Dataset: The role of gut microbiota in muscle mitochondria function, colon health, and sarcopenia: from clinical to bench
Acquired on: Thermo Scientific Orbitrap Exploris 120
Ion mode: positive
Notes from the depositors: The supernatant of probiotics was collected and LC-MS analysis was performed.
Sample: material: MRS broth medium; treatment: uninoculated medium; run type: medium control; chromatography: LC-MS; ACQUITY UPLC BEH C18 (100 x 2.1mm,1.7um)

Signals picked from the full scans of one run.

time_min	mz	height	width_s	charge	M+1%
4.44	349.1	2.1e6	5	-	-
4.44	329.2	1.8e6	6	1	15
4.44	733.3	1.7e6	3	-	-
4.44	662.3	1.5e6	3	-	-
4.44	716.4	1.1e6	4	1	36
4.44	508.3	1.1e6	5	-	-
4.44	657.8	1.1e6	3	-	-
4.44	440.2	9.5e5	4	-	-
4.44	797.3	9.1e5	3	-	-
4.44	596.8	9.0e5	3	-	-
4.44	595.3	8.6e5	4	1	37
4.44	630.2	8.4e5	8	-	-
4.44	796.9	7.9e5	3	-	-
4.44	658.3	7.1e5	3	-	-
4.44	701.8	6.8e5	5	-	-
4.44	595.8	6.8e5	2	-	-
4.44	701.3	6.6e5	5	-	-
4.44	741.3	6.5e5	4	1	30
4.44	419.2	5.8e5	5	-	-
4.44	767.9	5.6e5	3	1	31
4.44	440.7	5.5e5	4	-	-
4.45	639.8	6.0e6	3	-	-
4.45	249.1	3.2e6	5	-	-
4.45	790.9	2.4e6	3	1	44
4.45	355.2	1.8e6	3	-	-
4.45	791.4	1.7e6	3	1	21
4.45	424.2	1.5e6	3	-	-
4.45	666.8	1.3e6	5	1	33
4.45	702.3	1.2e6	3	1	25
4.45	333.2	9.9e5	3	-	-
4.45	843.4	9.1e5	4	-	-
4.45	667.3	8.7e5	5	-	-
4.45	534.8	8.1e5	7	-	-
4.45	767.4	8.1e5	3	-	-
4.45	606.3	7.6e5	4	-	-
4.45	689.3	6.5e5	6	-	-
4.45	940.4	6.4e5	3	-	-
4.45	939.9	6.1e5	3	-	-
4.45	480.8	5.8e5	5	-	-
4.46	631.8	6.0e6	3	1	12
4.46	335.2	2.8e6	3	-	-
4.46	471.2	2.5e6	4	1	15
4.46	605.8	1.4e6	4	1	29
4.46	847.9	1.1e6	5	1	30
4.46	394.7	1.1e6	3	-	-
4.46	471.7	1.0e6	5	-	-
4.46	756.9	7.4e5	6	1	32
4.46	249.6	7.3e5	5	-	-
4.46	355.7	6.4e5	3	-	-
4.46	795.9	6.2e5	4	-	-
4.47	523.2	7.7e6	3	1	24
4.47	838.9	2.2e6	3	1	51
4.47	839.4	2.1e6	5	1	31
4.47	610.3	1.9e6	4	1	33
4.47	594.3	1.7e6	3	-	-
4.47	646.3	1.6e6	4	1	30
4.47	610.8	1.2e6	3	-	-
4.47	646.8	1.2e6	3	-	-
4.47	377.1	1.1e6	3	-	-
4.47	265.1	1.0e6	4	-	-
4.47	735.9	9.3e5	3	-	-
4.47	756.4	9.3e5	6	1	56
4.47	483.2	7.7e5	3	1	32
4.47	439.2	7.6e5	3	-	-
4.47	705.8	7.2e5	4	-	-
4.48	277.7	4.7e6	5	-	-
4.48	602.3	3.3e6	3	1	30
4.48	586.3	2.7e6	3	1	22
4.48	277.1	2.2e6	4	-	-
4.48	293.6	1.7e6	3	-	-
4.48	759.4	1.4e6	3	-	-
4.48	278.2	1.3e6	5	-	-
4.48	682.8	1.2e6	3	-	-
4.48	735.4	1.2e6	4	1	30
4.48	706.3	1.2e6	4	1	31
4.48	619.8	1.2e6	3	1	53
4.48	537.3	9.0e5	4	-	-
4.48	620.3	7.5e5	3	1	46
4.48	425.1	6.4e5	3	-	-
4.48	883.4	5.6e5	3	-	-
4.49	628.3	3.9e6	3	1	22
4.49	550.8	2.5e6	5	-	-
4.49	402.2	1.8e6	5	-	-
4.49	527.8	1.5e6	4	1	15
4.49	495.2	1.2e6	3	-	-
4.49	670.1	1.2e6	3	-	-
4.49	585.8	9.7e5	4	-	-
4.49	528.3	9.2e5	4	-	-
4.49	695.3	8.5e5	3	-	-
4.49	463.2	8.1e5	3	-	-
4.49	830.4	8.0e5	3	-	-
4.49	719.9	7.7e5	5	-	-
4.49	402.7	7.0e5	5	-	-
4.49	273.1	7.0e5	7	-	-
4.49	205.1	6.3e5	3	-	-
4.49	688.4	6.3e5	3	-	-
4.49	880.4	5.8e5	3	-	-
4.49	291.2	5.5e5	5	-	-
4.49	564.3	5.4e5	4	-	-
4.50	366.2	3.5e6	3	1	17
